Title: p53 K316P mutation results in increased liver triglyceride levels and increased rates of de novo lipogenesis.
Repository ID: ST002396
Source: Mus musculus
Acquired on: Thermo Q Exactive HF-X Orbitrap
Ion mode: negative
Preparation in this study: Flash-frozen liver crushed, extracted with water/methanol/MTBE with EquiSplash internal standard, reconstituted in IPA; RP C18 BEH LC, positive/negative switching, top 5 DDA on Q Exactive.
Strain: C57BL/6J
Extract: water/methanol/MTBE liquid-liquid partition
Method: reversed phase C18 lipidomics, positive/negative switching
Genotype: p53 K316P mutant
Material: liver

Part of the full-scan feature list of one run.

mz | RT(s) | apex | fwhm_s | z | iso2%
302.2079 | 867 | 1.2e5 | 14 | - | -
480.9917 | 867 | 9.3e4 | 12 | - | -
330.9817 | 867 | 7.8e4 | 15 | - | -
1408.0119 | 867 | 7.8e4 | 12 | - | -
433.0290 | 867 | 7.5e4 | 19 | - | -
1508.0580 | 869 | 3.0e5 | 8 | 1 | 53
1458.0353 | 869 | 2.5e5 | 29 | - | -
331.0003 | 869 | 1.3e5 | 61 | - | -
555.0078 | 869 | 1.1e5 | 27 | - | -
439.0191 | 869 | 1.1e5 | 15 | - | -
460.9854 | 869 | 9.2e4 | 10 | - | -
384.9915 | 869 | 8.9e4 | 44 | - | -
259.0007 | 869 | 7.7e4 | 10 | - | -
442.0193 | 869 | 7.6e4 | 22 | - | -
393.0164 | 869 | 6.2e4 | 11 | - | -
563.5782 | 870 | 1.5e5 | 14 | - | -
1801.1234 | 870 | 1.3e5 | 11 | - | -
355.0200 | 870 | 1.2e5 | 15 | - | -
449.0041 | 870 | 1.0e5 | 16 | - | -
461.0237 | 870 | 9.4e4 | 22 | - | -
519.0073 | 870 | 9.2e4 | 7 | - | -
260.9961 | 870 | 9.0e4 | 22 | - | -
485.0231 | 870 | 8.4e4 | 19 | - | -
513.0171 | 870 | 8.3e4 | 16 | - | -
495.0270 | 870 | 8.0e4 | 16 | - | -
297.0164 | 870 | 6.1e4 | 23 | - | -
1469.9473 | 871 | 2.4e5 | 12 | 1 | 100
368.9977 | 871 | 1.4e5 | 118 | - | -
549.0171 | 871 | 1.3e5 | 31 | - | -
367.0192 | 871 | 1.2e5 | 66 | - | -
1865.9420 | 871 | 1.1e5 | 15 | - | -
343.0192 | 871 | 1.0e5 | 8 | - | -
291.0071 | 871 | 1.0e5 | 47 | - | -
511.0011 | 871 | 1.0e5 | 63 | - | -
218.9881 | 871 | 1.0e5 | 44 | - | -
403.0207 | 871 | 7.2e4 | 19 | - | -
1063.9178 | 873 | 5.2e5 | 7 | 1 | -
863.5268 | 873 | 4.0e5 | 15 | - | -
218.7209 | 873 | 2.3e5 | 24 | - | -
963.6342 | 873 | 1.6e5 | 40 | - | -
